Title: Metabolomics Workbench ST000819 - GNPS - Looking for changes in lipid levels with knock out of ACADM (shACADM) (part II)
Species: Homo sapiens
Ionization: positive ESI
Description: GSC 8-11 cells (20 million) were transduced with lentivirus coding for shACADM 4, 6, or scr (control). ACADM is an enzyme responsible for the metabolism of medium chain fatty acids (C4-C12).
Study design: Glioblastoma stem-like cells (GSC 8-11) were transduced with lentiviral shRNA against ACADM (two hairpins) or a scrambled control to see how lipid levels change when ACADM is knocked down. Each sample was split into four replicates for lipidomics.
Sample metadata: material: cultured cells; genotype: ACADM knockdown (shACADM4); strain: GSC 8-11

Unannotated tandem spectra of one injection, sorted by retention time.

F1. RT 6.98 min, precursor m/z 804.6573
strong (>30%): 746.6042
medium (5-30%): 184.0733 804.6530

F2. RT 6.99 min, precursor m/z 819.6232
strong (>30%): 634.5845
medium (5-30%): 184.0726 633.5854 746.6006 761.5855
weak (<5%): 732.5815 760.5327

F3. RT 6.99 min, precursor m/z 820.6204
strong (>30%): 820.6130
medium (5-30%): 184.0730 679.5645 762.5972
weak (<5%): 635.5848

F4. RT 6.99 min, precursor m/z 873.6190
strong (>30%): 657.5785 815.6224
medium (5-30%): 184.0726 786.6142 856.6074
weak (<5%): 814.5978 814.6262

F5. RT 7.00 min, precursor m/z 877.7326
strong (>30%): 746.6021 877.7296
medium (5-30%): 184.0733 653.5511 762.5937 795.6093 817.5278 819.6071
weak (<5%): 762.6163 794.5930 818.5226

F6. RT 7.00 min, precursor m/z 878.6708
strong (>30%): 820.6161
medium (5-30%): 184.0720 747.6079 878.6688

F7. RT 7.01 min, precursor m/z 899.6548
strong (>30%): 683.5947 812.6155 899.6511
medium (5-30%): 184.0728 841.6359 882.6199

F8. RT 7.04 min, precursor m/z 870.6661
strong (>30%): 812.6161
medium (5-30%): 184.0723 685.6049 729.5894

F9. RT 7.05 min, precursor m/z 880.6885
strong (>30%): 822.6356
medium (5-30%): 184.0720 763.6011
weak (<5%): 762.6000 765.6046

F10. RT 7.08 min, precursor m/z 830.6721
strong (>30%): 772.6174
medium (5-30%): 184.0742 645.5890
weak (<5%): 279.0952 689.5844

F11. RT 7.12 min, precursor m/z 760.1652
strong (>30%): 184.0732
medium (5-30%): 619.5509

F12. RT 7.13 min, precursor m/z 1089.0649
strong (>30%): 537.5343 1089.0568
medium (5-30%): 534.5239 537.3973 552.5361 788.6138 789.6182 790.6183
weak (<5%): 574.5090

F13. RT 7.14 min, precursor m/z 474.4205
strong (>30%): 207.1005 208.1040
medium (5-30%): 165.0903 166.0938 432.3906
weak (<5%): 147.0796 149.0971 153.0896 414.3813

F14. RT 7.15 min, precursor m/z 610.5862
strong (>30%): 610.5842
medium (5-30%): 59.0628 355.0743 575.4850 593.5190
weak (<5%): 283.2686 313.2668 314.2606 314.2793 338.2832 364.2901 534.5126 534.5353 593.4950

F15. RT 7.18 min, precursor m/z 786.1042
strong (>30%): 184.0727
medium (5-30%): 786.0956
weak (<5%): 125.0006

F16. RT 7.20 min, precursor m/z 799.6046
strong (>30%): 184.0727 658.5745 788.6147
medium (5-30%): 185.0757 627.5292 656.5657 657.5723 751.5263

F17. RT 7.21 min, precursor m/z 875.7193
strong (>30%): 788.6146
medium (5-30%): 184.0730 659.5942 817.6381

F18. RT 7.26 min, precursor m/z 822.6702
strong (>30%): 184.0731 681.5795
weak (<5%): 764.6054

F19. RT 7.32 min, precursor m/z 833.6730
strong (>30%): 605.5491 617.5848 746.5744 816.6082
medium (5-30%): 102.0560 184.0730 352.3215 367.3202 494.2878 548.3335 576.3600 648.5983 650.5864 774.5755

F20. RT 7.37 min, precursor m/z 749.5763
strong (>30%): 184.0724 608.5569
medium (5-30%): 185.0760 606.5535 607.5555
weak (<5%): 186.0767

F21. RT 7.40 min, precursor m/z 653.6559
strong (>30%): 88.1137 653.6514
medium (5-30%): 264.2680 548.5403 566.5497
weak (<5%): 282.2808

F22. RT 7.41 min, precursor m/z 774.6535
strong (>30%): 184.0736 633.5704
medium (5-30%): 185.0760 186.0779 631.5671 632.5690
weak (<5%): 588.5292

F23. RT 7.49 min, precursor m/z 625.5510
strong (>30%): 59.0643 625.5438
medium (5-30%): 548.5342 549.5672 566.5346 608.3975
weak (<5%): 60.0613 496.2736 552.3157 608.3827

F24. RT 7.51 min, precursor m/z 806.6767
strong (>30%): 390.2764 417.3354 665.5863 748.6210
medium (5-30%): 143.1538 184.0739 363.2867 391.3228 540.3419 663.4540 705.5689
weak (<5%): 144.1570 607.3940 788.5812

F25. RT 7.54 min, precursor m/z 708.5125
strong (>30%): 663.4509 708.5090
medium (5-30%): 495.2621 551.3260 567.5566 607.3889
weak (<5%): 439.2020

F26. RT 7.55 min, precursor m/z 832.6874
strong (>30%): 774.6348
medium (5-30%): 184.0727 832.6830

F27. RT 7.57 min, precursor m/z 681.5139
strong (>30%): 608.3924 664.4540
medium (5-30%): 495.2647 496.2687 551.3276 552.3304 607.3897
weak (<5%): 440.2058

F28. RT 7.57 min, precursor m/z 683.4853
strong (>30%): 666.4612
medium (5-30%): 497.2697 498.2786 553.3362 554.3373 609.3942 610.4003 683.4851
weak (<5%): 496.2714 665.4531

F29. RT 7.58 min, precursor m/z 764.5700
strong (>30%): 764.5730
medium (5-30%): 102.1291 663.4529
weak (<5%): 101.1091 184.0734 185.0758 495.2657 551.3281 565.5587 579.5339 607.3900 665.4446 706.5535

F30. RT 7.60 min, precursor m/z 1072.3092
strong (>30%): 1072.3046
medium (5-30%): 281.0519 355.0679 371.1014 429.0875 445.1177 503.1076 1037.2664
weak (<5%): 221.0814 266.9950 341.0182 519.1370 577.1306 799.1625

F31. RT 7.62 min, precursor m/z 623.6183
strong (>30%): 623.6173
medium (5-30%): 59.0644 565.5648
weak (<5%): 282.2796 310.3108 327.3373 621.6267

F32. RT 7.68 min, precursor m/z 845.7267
strong (>30%): 787.6646
medium (5-30%): 184.0728 660.6004

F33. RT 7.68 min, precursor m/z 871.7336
strong (>30%): 813.6804
medium (5-30%): 184.0719 871.7334
weak (<5%): 686.6127

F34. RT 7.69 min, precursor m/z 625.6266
strong (>30%): 625.6245
medium (5-30%): 59.0632 566.5693
weak (<5%): 282.2779 299.3044 311.3197 325.2754 339.2927 340.2845 567.5705 587.5359 590.4995 590.5264 607.5895

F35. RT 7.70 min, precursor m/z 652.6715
strong (>30%): 652.6712
medium (5-30%): 88.1135 565.5647
weak (<5%): 59.0654 282.2771 299.3015 310.3105 327.3316

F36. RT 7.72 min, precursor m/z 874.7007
strong (>30%): 816.6459
medium (5-30%): 184.0726

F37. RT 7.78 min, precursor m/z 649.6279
strong (>30%): 649.6339
medium (5-30%): 264.2681 327.2926 532.5468 562.4116 614.5195 631.6025
weak (<5%): 59.0621 203.1851 266.2759 328.2968 562.3909 591.5999 631.6328

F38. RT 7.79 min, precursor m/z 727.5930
strong (>30%): 727.5909
medium (5-30%): 59.0629 667.4858 686.4395
weak (<5%): 307.2932 414.2869 607.4454 607.4653 686.3961 710.5815

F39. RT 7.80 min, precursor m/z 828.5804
strong (>30%): 828.5872
medium (5-30%): 184.0720 785.5475 793.6727 811.6812
weak (<5%): 164.0082 185.0753 264.2697 631.6194 687.5587 770.5806 770.6106 810.6642 810.6898

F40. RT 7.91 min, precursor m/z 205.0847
strong (>30%): 118.1264 128.9583 152.0745 163.9693 169.9658 170.0912 170.1161 170.9680 186.9972
medium (5-30%): 127.9607 152.1110 187.9921 188.1026 188.1450

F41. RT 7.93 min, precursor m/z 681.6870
strong (>30%): 664.4558 681.6841
medium (5-30%): 88.1136 552.3333 576.5724 594.5850 608.3926
weak (<5%): 264.2697 440.2091 495.2558 496.2542 558.5633

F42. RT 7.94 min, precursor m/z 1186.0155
strong (>30%): 591.4969 617.5099 1186.0228
medium (5-30%): 616.5627 1168.7880
weak (<5%): 566.5361

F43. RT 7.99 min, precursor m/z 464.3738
strong (>30%): 74.0980 464.3726
medium (5-30%): 343.0136 429.1002 429.3763 447.1264
weak (<5%): 149.0257 341.0247 405.3687 447.0907 447.3451 447.3745

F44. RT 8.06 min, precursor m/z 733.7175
strong (>30%): 733.7161
medium (5-30%): 88.1134 313.2748 314.2779 341.3068 342.3089 420.3257 421.3271 592.5778 628.6011 646.6097
weak (<5%): 392.2923 393.2954 715.5850

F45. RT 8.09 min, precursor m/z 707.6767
strong (>30%): 707.6791
medium (5-30%): 59.0664 184.0723 631.6201
weak (<5%): 60.0709 88.1130 413.2656 602.5607 602.5919 648.5439 690.5853

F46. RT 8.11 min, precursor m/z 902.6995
strong (>30%): 815.6973 844.6796 902.6987
medium (5-30%): 184.0729
weak (<5%): 761.6452

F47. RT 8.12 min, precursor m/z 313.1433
strong (>30%): 91.0558 149.0227 205.0867 313.1462
medium (5-30%): 59.0634 170.0796 295.2165
weak (<5%): 121.0262 260.2450 271.9424 296.1934 296.2408

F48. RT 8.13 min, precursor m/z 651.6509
strong (>30%): 651.6495
medium (5-30%): 59.0643 593.5977
weak (<5%): 309.3257 310.3110 327.3350 649.5709

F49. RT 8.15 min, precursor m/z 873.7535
strong (>30%): 815.7001
medium (5-30%): 184.0733 873.7458

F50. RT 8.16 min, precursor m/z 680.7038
strong (>30%): 680.7026
medium (5-30%): 88.1138 593.5975 663.4474
weak (<5%): 59.0643 309.3269 310.3095 327.3361 495.2664 551.3230 607.3890

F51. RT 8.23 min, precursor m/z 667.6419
strong (>30%): 667.6496
medium (5-30%): 59.0636 632.5535 649.6298
weak (<5%): 74.0987 342.3090 343.3120 552.5046 590.5900 591.5938 594.5962 622.6115 631.6300 650.5723

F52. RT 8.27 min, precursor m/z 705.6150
strong (>30%): 705.6116
medium (5-30%): 59.0637
weak (<5%): 184.0714 313.2753 314.2730 315.1693 564.5408 607.5596 629.6110 642.6105 660.6340 670.5815

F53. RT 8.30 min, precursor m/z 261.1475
strong (>30%): 98.9744 99.9791 151.0730 158.9960 160.0035 160.0370 226.1913
medium (5-30%): 141.0004 159.0309 201.0598 201.1329 201.1651 243.1084 244.1449

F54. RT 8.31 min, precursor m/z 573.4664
strong (>30%): 313.2741 314.2748 538.5267 556.5339 573.4622
medium (5-30%): 59.0631
weak (<5%): 71.0867

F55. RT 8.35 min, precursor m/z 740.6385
strong (>30%): 467.3718 740.6318
medium (5-30%): 551.4984
weak (<5%): 118.1223 439.3421 495.4054 625.5362 680.5222 705.5703 723.5156

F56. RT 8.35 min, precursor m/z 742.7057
strong (>30%): 742.7051
medium (5-30%): 467.3732 468.3704 468.3935 469.3740 469.3908 497.4080 552.4919 601.5075 627.5244 627.5551 689.4977 707.6257 725.5125

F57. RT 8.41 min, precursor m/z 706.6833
strong (>30%): 706.6791
medium (5-30%): 59.0641 630.6167
weak (<5%): 264.2689 648.6279

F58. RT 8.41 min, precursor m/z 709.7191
strong (>30%): 709.7133
medium (5-30%): 88.1134 604.6005 622.6105
weak (<5%): 59.0641 264.2690 586.5897 630.6204 632.6165 648.6310 650.6425 707.4370

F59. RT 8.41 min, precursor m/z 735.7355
strong (>30%): 88.1134 630.6178 735.7304
medium (5-30%): 264.2672 648.6282
weak (<5%): 612.6084

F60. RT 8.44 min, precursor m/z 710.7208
strong (>30%): 710.7208
medium (5-30%): 88.1131 605.6068 623.6129
weak (<5%): 59.0643 89.1165 264.2679 265.2710 587.6055 604.6018 622.6020 631.6324 633.6223 666.5557

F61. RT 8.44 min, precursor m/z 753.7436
strong (>30%): 132.1381 671.6122 753.7405
medium (5-30%): 670.6235
weak (<5%): 632.6225 670.6034

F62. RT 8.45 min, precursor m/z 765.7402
strong (>30%): 118.1222 765.7444
medium (5-30%): 580.5370 630.6249 648.6290
weak (<5%): 86.0938 102.1270 117.0992 264.2670 631.6234

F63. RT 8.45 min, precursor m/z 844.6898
strong (>30%): 827.6669 844.6862
medium (5-30%): 184.0729 351.1378 407.1986 659.5935
weak (<5%): 219.1730 243.0746 299.1454 589.4009 645.4736 672.6071 784.5604 786.6285

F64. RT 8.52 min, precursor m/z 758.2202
strong (>30%): 758.2219
medium (5-30%): 281.0512 341.0181 429.0900 503.1059
weak (<5%): 147.0651 207.0317 221.0842 295.1042 326.9655 355.0697 415.0365

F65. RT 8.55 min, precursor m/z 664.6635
strong (>30%): 664.6683
medium (5-30%): 59.0637 496.2630 549.4894 552.3290 608.3953 629.5268 646.6304 647.5383
weak (<5%): 278.2809 495.2603 577.4203 647.5792 647.6273

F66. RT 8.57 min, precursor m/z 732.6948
strong (>30%): 732.6972
medium (5-30%): 184.0727
weak (<5%): 59.0630 102.1279 591.5572 591.6063 656.6346 672.6293 674.6066 674.6516

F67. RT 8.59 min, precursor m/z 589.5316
strong (>30%): 589.5331
medium (5-30%): 59.0632
weak (<5%): 74.0982 199.0976 572.5570

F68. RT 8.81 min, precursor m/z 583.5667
strong (>30%): 313.2698 565.5535 583.5588
medium (5-30%): 309.3234 341.3079 566.5532
weak (<5%): 239.2271 299.3041 328.3446 496.3271

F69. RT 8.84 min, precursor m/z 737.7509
strong (>30%): 88.1135 632.6322 737.7467
medium (5-30%): 264.2681 650.6422
weak (<5%): 614.6216

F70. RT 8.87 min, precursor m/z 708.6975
strong (>30%): 59.0640 708.6965
medium (5-30%): 632.6352
weak (<5%): 264.2690 614.6241 650.6449 706.4298

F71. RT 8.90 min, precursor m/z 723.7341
strong (>30%): 632.6329 723.7337
medium (5-30%): 74.0979 264.2689 650.6453
weak (<5%): 282.2814 614.6225

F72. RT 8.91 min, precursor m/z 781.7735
strong (>30%): 132.1377 781.7680
medium (5-30%): 746.6238

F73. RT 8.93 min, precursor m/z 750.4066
strong (>30%): 709.3794
medium (5-30%): 750.4069

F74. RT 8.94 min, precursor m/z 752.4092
strong (>30%): 711.3774
medium (5-30%): 752.4070

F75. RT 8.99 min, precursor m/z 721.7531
strong (>30%): 606.5496 686.6169 721.7515
medium (5-30%): 59.0636 88.1131 184.0707 397.2737 580.5338 634.6472 653.6626 658.6419 704.6100 704.6398
weak (<5%): 658.6599

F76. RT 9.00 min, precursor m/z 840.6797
strong (>30%): 840.6769
medium (5-30%): 339.2896 502.4040 655.5615 699.6657
weak (<5%): 365.3009 367.3216 393.3355 448.3549 462.3010 474.3754 775.5373 793.5576 822.6910

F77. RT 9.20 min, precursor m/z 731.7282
strong (>30%): 731.7291
medium (5-30%): 74.0980 714.6453
weak (<5%): 184.0709 390.3144 575.5137 640.6368 642.6277 642.6440 696.6169 696.6556 713.5978

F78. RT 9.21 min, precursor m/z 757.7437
strong (>30%): 757.7437
medium (5-30%): 100.1129 337.2408 697.5875
weak (<5%): 83.0870 338.2457 398.2982 696.5905 722.6733 740.6575

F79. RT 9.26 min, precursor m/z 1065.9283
strong (>30%): 391.2853 640.6296 675.6666 1065.9377
medium (5-30%): 149.0228 279.1605 408.3164 978.7967 1048.8468
weak (<5%): 167.0349 261.1503 360.3558 658.6357 1048.8778

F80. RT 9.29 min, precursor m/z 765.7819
strong (>30%): 765.7756
medium (5-30%): 88.1138 660.6611 678.6711
weak (<5%): 184.0740 264.2692 550.4907 580.5364 642.6608 660.7040 680.6148 707.5281 707.5499 730.6224

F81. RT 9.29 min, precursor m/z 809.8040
strong (>30%): 132.1387 809.8000
medium (5-30%): 184.0733 758.5811 774.6114 792.6517
weak (<5%): 86.0964 655.5557 733.7234 749.5938 791.6379 791.7312 792.6052 792.7323

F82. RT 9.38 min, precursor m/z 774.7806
strong (>30%): 774.7758
medium (5-30%): 88.1137 739.6571
weak (<5%): 184.0726 264.2694 338.3377 423.3863 520.5102 687.6505 687.6782 756.7209 757.6711

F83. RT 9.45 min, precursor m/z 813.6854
strong (>30%): 184.0720 197.0795 796.6335
medium (5-30%): 149.1302 163.1467 198.0833 237.1090 524.4769 628.5400 633.6299 714.5508 778.6187 795.6967
weak (<5%): 203.1753

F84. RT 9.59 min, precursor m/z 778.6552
strong (>30%): 743.6219 778.6616
medium (5-30%): 221.0474 461.2909 473.3316 491.3400 725.6115 761.6285
weak (<5%): 237.0397 489.3233 507.4418

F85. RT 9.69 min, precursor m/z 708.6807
strong (>30%): 673.6475 690.7097 691.6582
medium (5-30%): 311.2578 313.2733 339.2897
weak (<5%): 337.2735

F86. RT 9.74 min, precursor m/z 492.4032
strong (>30%): 102.1291 492.4060
medium (5-30%): 307.1154 363.1703 391.2858 419.2312 475.2939
weak (<5%): 251.0501 325.2169

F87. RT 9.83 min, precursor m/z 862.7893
strong (>30%): 862.7786
medium (5-30%): 88.1135
weak (<5%): 59.0633 88.0774 221.0493 551.5101 743.6368 780.5886 803.6822 827.6998 827.7322 844.7188 845.7401

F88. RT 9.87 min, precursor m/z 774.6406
strong (>30%): 757.6120
medium (5-30%): 165.0901 269.2261 429.3716 481.4030 697.5876 774.6409
weak (<5%): 453.4304

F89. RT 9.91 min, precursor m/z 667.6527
strong (>30%): 313.2728 649.6519
medium (5-30%): 239.2465 552.4693 552.5142 594.4260
weak (<5%): 85.1084 205.1978 632.5627

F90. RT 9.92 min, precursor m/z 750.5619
strong (>30%): 453.4282 477.4295 750.5550
medium (5-30%): 88.1132 451.4109 479.4471 575.4999 733.6697
weak (<5%): 505.4481 505.4710

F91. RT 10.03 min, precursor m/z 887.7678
strong (>30%): 887.7603
medium (5-30%): 537.5345 538.5362 550.5410
weak (<5%): 59.0639 281.2945 282.2838 283.2828 299.3044 311.3056 312.3077 549.5347 565.5612 566.5667
